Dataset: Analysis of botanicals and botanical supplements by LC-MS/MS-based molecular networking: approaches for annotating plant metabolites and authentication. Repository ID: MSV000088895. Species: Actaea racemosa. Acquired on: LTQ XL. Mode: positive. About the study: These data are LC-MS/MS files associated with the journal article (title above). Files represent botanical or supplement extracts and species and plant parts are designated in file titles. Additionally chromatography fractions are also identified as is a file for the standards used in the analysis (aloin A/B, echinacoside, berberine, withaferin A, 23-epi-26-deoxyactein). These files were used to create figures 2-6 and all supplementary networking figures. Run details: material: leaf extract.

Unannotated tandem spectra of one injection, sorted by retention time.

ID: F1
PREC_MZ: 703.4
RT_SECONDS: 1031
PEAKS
467.5: 100
685.7: 83
449.4: 73
659.6: 65
643.6: 39
431.5: 29
485.5: 28
413.5: 23
395.5: 23
685.0: 22
642.6: 14
377.3: 11
623.6: 10
331.4: 9

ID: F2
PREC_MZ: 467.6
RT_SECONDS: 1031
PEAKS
449.5: 100
431.5: 34
395.3: 12
377.4: 10
351.3: 7
421.5: 6
321.4: 5
361.5: 5
439.4: 5
407.4: 4
405.3: 4
335.4: 4
307.3: 4
413.4: 4

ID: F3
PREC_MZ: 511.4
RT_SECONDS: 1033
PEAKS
451.5: 100
433.5: 47
493.5: 38
397.4: 15
415.5: 11
475.5: 6
379.4: 5
335.4: 4
483.4: 4
285.3: 3
393.3: 3
267.3: 3
377.4: 3
375.4: 2

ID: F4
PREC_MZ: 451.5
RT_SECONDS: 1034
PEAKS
433.4: 100
415.5: 17
377.5: 16
405.5: 12
381.6: 12
379.4: 10
393.3: 10
423.6: 10
363.4: 7
309.2: 6
395.4: 5
307.4: 4
333.3: 4
237.3: 4

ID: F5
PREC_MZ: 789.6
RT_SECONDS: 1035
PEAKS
745.9: 100
685.7: 36
571.7: 28
771.6: 18
570.6: 15
727.7: 12
569.7: 10
729.7: 9
745.2: 9
449.6: 7
467.7: 4
743.6: 4
553.8: 4
684.6: 4

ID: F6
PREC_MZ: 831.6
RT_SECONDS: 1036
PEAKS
813.6: 100
771.6: 69
753.6: 18
795.6: 16
449.4: 15
431.4: 10
413.5: 10
787.5: 9
735.6: 8
769.7: 5
491.4: 4
727.5: 4
709.6: 4
467.2: 3

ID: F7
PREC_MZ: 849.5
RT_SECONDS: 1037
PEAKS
827.8: 100
831.4: 77
761.7: 53
765.5: 51
787.8: 42
805.6: 38
797.7: 37
717.7: 33
789.1: 32
723.8: 29
562.4: 26
803.7: 25
802.0: 24
679.0: 23

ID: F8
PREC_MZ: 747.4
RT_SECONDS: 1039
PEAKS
687.6: 100
669.6: 79
451.4: 57
433.5: 53
729.6: 44
651.9: 35
685.7: 34
702.6: 30
703.7: 27
711.6: 24
493.6: 21
686.6: 21
511.6: 19
643.6: 17

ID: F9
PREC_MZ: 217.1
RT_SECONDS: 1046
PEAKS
189.0: 100
199.0: 14
170.9: 14
143.0: 3
196.6: 2

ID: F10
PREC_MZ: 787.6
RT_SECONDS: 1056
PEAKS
769.6: 100
743.7: 32
725.6: 15
569.6: 14
683.6: 8
709.6: 5
665.6: 5
551.6: 4
533.6: 3
727.6: 2
509.5: 2

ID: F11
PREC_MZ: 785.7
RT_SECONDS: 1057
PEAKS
741.7: 100
567.6: 98
767.5: 26
681.7: 26
507.5: 15
723.5: 14
663.6: 13
725.5: 9
699.8: 6
549.6: 5
707.4: 3
681.1: 3
552.2: 2

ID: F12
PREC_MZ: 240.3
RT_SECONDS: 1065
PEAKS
109.0: 100
183.1: 99
94.9: 77
82.9: 20
123.0: 20
165.1: 19
81.0: 17
240.3: 15
84.8: 11
97.0: 11
212.0: 9
199.1: 7
98.9: 7
158.4: 4

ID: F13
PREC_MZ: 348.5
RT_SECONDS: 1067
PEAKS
256.4: 100
228.3: 66
118.9: 39
230.1: 17
257.4: 7
240.3: 7
330.4: 5
304.2: 5
303.4: 5
117.0: 5
238.3: 4
305.1: 3
261.2: 3
212.3: 2

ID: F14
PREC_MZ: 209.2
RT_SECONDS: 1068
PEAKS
152.9: 100
125.0: 24
181.1: 24
135.0: 12
110.9: 9
167.1: 9
109.0: 7
82.8: 7
191.1: 7
92.9: 6
107.0: 4
136.9: 4
167.9: 3
163.1: 3

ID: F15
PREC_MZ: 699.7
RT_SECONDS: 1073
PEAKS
639.6: 100
655.6: 12
427.5: 11
455.4: 11
640.6: 6
595.6: 5
585.5: 3
567.6: 2
428.4: 2
415.5: 2

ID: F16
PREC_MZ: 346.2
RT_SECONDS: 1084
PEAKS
302.0: 100
226.2: 35
258.1: 19
227.3: 14
119.0: 9
254.3: 6
228.3: 5

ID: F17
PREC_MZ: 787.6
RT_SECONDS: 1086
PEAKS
743.7: 100
683.6: 18
727.6: 12

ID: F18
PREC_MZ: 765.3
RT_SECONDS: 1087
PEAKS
679.5: 100
747.6: 74
433.6: 45
615.4: 42
511.4: 34
649.1: 33
527.6: 24
738.7: 24
705.5: 23
639.5: 20
451.8: 18
235.3: 17
755.7: 16
729.7: 15

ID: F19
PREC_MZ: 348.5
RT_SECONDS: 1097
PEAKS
256.2: 100
240.4: 40
228.2: 37
118.9: 29
330.5: 18
212.2: 16
257.4: 14
183.1: 11
238.3: 10
304.1: 6
230.2: 6
241.4: 3
331.3: 3
136.1: 2

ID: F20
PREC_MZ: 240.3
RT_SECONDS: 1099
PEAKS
183.1: 100
108.9: 89
94.8: 69
240.3: 23
82.9: 23
123.0: 21
222.3: 18
80.9: 16
84.9: 14
212.2: 11
165.2: 11
96.7: 6
110.9: 4
78.7: 4

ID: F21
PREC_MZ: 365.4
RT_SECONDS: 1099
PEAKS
262.2: 100
307.3: 99
125.9: 17
240.3: 5
347.3: 4
321.2: 3

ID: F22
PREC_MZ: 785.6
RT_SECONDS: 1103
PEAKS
741.5: 100
681.6: 54
725.6: 39
699.7: 8
567.5: 7
723.5: 6
767.6: 5
507.6: 3
621.9: 3
697.7: 3
497.5: 3
489.6: 3
549.5: 3
639.8: 2

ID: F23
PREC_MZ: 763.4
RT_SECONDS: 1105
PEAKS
545.5: 100
703.6: 61
519.4: 53
681.7: 39
431.4: 39
670.2: 35
719.6: 34
485.6: 29
479.4: 28
527.4: 25
395.3: 23
439.6: 23
467.4: 20
744.7: 19

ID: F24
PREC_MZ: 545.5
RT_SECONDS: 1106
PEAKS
527.5: 100
467.5: 40
485.5: 33
449.5: 20
283.3: 17
413.3: 15
431.5: 11
509.5: 10
411.5: 9
395.3: 7
301.3: 7
439.4: 6
255.3: 6
421.6: 5

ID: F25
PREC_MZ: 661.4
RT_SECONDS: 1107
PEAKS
601.5: 100
583.5: 84
547.6: 46
643.5: 16
451.6: 16
433.4: 14
553.7: 10
565.5: 9
617.4: 8
469.5: 8
655.4: 7
325.3: 7
545.6: 7
265.6: 6

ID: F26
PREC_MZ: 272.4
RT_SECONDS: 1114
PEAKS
214.2: 100
85.9: 29
103.9: 19
215.2: 7
272.4: 5

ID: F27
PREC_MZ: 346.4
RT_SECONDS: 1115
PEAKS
302.0: 100
254.3: 43
226.3: 34
258.0: 19
118.9: 9
228.1: 7
303.2: 2

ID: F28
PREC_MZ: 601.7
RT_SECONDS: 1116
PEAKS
469.5: 100
451.4: 88
433.5: 62
583.6: 22
415.5: 19
335.4: 13
381.5: 13
269.2: 13
311.3: 11
275.2: 10
289.3: 10
353.5: 10
251.3: 8
397.5: 7

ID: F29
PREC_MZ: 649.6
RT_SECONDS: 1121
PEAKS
581.4: 100
501.4: 86
582.6: 27
502.6: 15
649.7: 13
203.1: 9
631.0: 5
533.1: 5
339.3: 4
606.2: 4
623.6: 3
627.0: 3
405.3: 3

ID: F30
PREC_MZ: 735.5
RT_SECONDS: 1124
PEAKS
691.6: 100
649.5: 18
487.4: 14
631.5: 14
543.5: 6
605.5: 3
717.5: 2

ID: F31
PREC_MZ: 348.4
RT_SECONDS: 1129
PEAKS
240.4: 100
256.4: 56
211.2: 43
136.0: 29
212.2: 24
228.2: 12
119.0: 12
330.4: 12
183.1: 7
304.1: 4
214.3: 4
261.0: 4
116.9: 3
331.3: 3

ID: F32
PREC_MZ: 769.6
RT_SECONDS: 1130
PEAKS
725.6: 100
551.5: 60
665.7: 20
491.6: 11
647.7: 10
709.6: 9
707.7: 8
751.7: 7
691.6: 6
623.6: 4
683.6: 3
533.6: 3

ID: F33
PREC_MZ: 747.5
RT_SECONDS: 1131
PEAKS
687.6: 100
669.5: 56
633.5: 44
729.5: 22
451.5: 15
397.4: 12
651.5: 11
469.5: 11
433.4: 10
311.4: 8
529.5: 7
415.5: 6
661.3: 6
219.0: 5

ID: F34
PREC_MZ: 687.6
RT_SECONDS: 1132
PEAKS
451.6: 100
433.6: 93
669.7: 68
469.6: 67
201.0: 26
415.5: 24
643.5: 22
669.1: 21
615.8: 18
251.2: 18
627.6: 18
435.4: 14
387.3: 13
219.0: 12

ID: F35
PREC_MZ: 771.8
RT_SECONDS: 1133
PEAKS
753.6: 100
727.7: 47
553.6: 17
709.7: 14
667.7: 13
711.7: 10
552.5: 7
649.6: 7
727.0: 6
693.6: 6
551.5: 4
535.4: 3
517.3: 3
492.2: 2

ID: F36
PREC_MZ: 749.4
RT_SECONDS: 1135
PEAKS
671.6: 100
689.6: 82
435.5: 74
731.6: 63
617.4: 60
453.5: 57
417.5: 44
381.5: 33
670.7: 32
653.9: 26
452.6: 24
399.5: 23
253.4: 21
434.8: 21

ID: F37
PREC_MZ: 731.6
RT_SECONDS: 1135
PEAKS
671.7: 100
453.5: 51
435.5: 27
653.5: 16
713.5: 13
417.5: 12
687.8: 9
513.5: 8
495.2: 6
399.5: 4
673.4: 3
495.8: 3
617.6: 3
381.3: 3

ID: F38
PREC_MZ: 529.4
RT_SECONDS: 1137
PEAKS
469.5: 100
451.6: 47
511.4: 41
415.4: 39
433.7: 14
397.5: 14
379.5: 6
285.3: 4
403.2: 3
148.9: 3
361.5: 3
371.0: 3
275.3: 2

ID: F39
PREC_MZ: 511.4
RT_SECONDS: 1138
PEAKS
451.5: 100
493.6: 41
433.6: 34
397.4: 13
379.4: 12
415.4: 6
361.5: 6
395.5: 5
251.3: 4
353.4: 3
375.5: 3
469.6: 3
407.6: 2
337.4: 2

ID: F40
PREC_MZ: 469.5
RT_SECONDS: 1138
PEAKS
451.5: 100
433.5: 35
269.3: 13
353.3: 11
379.4: 11
397.5: 10
423.6: 10
381.5: 9
335.4: 9
395.4: 6
195.1: 6
183.1: 6
293.4: 5
415.4: 5

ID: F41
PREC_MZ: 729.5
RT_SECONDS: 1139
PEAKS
685.6: 100
711.5: 28
669.6: 28
433.5: 24
451.6: 21
397.3: 16
493.5: 11
651.6: 10
511.6: 9
415.6: 7
625.4: 5
377.5: 5
683.7: 5
633.3: 4

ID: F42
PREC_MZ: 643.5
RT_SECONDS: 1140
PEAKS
583.6: 100
625.5: 74
451.5: 38
433.5: 34
493.6: 25
415.5: 24
565.6: 20
475.7: 19
583.0: 8
359.4: 6
341.4: 6
511.5: 6
397.4: 5
440.4: 4

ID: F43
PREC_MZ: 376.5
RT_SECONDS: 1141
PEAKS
284.3: 100
256.3: 52
118.9: 15
258.4: 9
285.5: 9
266.4: 9
268.4: 9
240.3: 6
358.4: 5

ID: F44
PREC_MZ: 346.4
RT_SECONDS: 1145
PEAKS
302.1: 100
254.3: 98
258.1: 18
211.2: 15
183.1: 12
226.3: 10
228.3: 7
141.0: 6
119.0: 5

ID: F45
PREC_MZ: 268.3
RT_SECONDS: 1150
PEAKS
198.2: 100
94.8: 33
109.0: 31
137.1: 28
122.9: 28
211.3: 25
250.2: 20
80.8: 15
268.5: 14
110.9: 11
97.0: 10
213.2: 7
240.3: 7
136.1: 6

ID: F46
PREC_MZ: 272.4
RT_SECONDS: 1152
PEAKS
103.8: 100
244.1: 23
214.4: 12
254.2: 8
255.1: 3
85.9: 3
215.3: 3
258.1: 3

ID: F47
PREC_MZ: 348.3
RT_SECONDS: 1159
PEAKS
118.9: 100
212.2: 97
214.2: 82
136.0: 69
230.3: 43
228.3: 41
240.3: 38
135.0: 29
256.4: 26
211.1: 24
117.0: 14
115.0: 8
213.2: 5
238.4: 3

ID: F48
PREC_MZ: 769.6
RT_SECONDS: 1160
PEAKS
725.6: 100
551.5: 77
665.6: 41
709.7: 13
491.5: 7
683.7: 6
757.9: 4
533.5: 4
655.6: 3
605.7: 3

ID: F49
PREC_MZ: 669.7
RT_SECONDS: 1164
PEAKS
625.6: 100
433.5: 23
451.6: 11
651.6: 3
597.7: 2
415.5: 2

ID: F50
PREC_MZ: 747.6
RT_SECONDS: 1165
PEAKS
687.7: 100
729.6: 55
451.5: 33
469.5: 27
511.5: 25
669.5: 20
433.5: 18
415.4: 10
703.7: 8
529.7: 8
747.8: 7
633.5: 5
493.4: 5
629.8: 4

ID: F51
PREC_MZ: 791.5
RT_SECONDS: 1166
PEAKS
705.6: 100
747.5: 16
665.6: 13
769.6: 4

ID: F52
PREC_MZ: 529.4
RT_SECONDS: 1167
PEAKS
511.5: 100
451.5: 47
469.6: 26
433.6: 20
493.4: 19
397.5: 19
379.5: 9
415.5: 8
353.5: 7
351.4: 5
413.4: 4
323.3: 3
471.4: 3
293.2: 3

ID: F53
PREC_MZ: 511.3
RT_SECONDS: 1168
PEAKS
451.5: 100
493.4: 29
433.5: 29
379.5: 9
397.4: 8
415.5: 8
475.5: 4
335.4: 3
361.5: 2
377.4: 2

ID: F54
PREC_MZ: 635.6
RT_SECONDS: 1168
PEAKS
487.5: 100
567.4: 61
488.4: 17
568.6: 13
202.9: 5
635.5: 2
333.1: 2

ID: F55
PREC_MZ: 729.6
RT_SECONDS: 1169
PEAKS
685.6: 100
711.7: 78
669.6: 78
651.6: 38
451.4: 38
433.4: 28
415.5: 19
625.6: 17
493.4: 12
607.6: 12
511.6: 11
615.6: 10
397.5: 9
669.0: 5

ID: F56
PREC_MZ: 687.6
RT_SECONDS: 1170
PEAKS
469.6: 100
451.5: 82
433.3: 75
669.5: 58
435.5: 24
415.4: 21
643.6: 15
335.3: 13
275.2: 11
397.4: 11
651.4: 11
467.5: 10
269.0: 10
363.4: 10

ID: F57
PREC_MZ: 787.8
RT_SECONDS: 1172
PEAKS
569.6: 100
743.6: 61
769.6: 60
725.6: 38
551.6: 32
683.6: 5
701.6: 3
665.7: 2

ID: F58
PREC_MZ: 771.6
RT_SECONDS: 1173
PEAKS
727.6: 100
709.7: 54
753.7: 51
667.5: 26
553.7: 25
649.6: 17
535.6: 17
711.6: 10
552.8: 6
493.4: 4
551.8: 3
517.5: 3
763.7: 3
685.4: 2

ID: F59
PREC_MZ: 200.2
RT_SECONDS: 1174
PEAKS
158.0: 100
172.0: 53
182.0: 36
157.1: 10
200.1: 9
145.9: 6
144.0: 5
132.0: 5
173.1: 4
183.2: 2

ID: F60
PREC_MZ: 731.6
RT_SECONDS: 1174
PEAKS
713.7: 100
671.6: 81
653.6: 26
687.7: 25
453.6: 24
435.5: 21
417.5: 15
477.7: 14
495.5: 12
719.2: 11
669.9: 10
416.4: 8
452.7: 7
513.7: 6
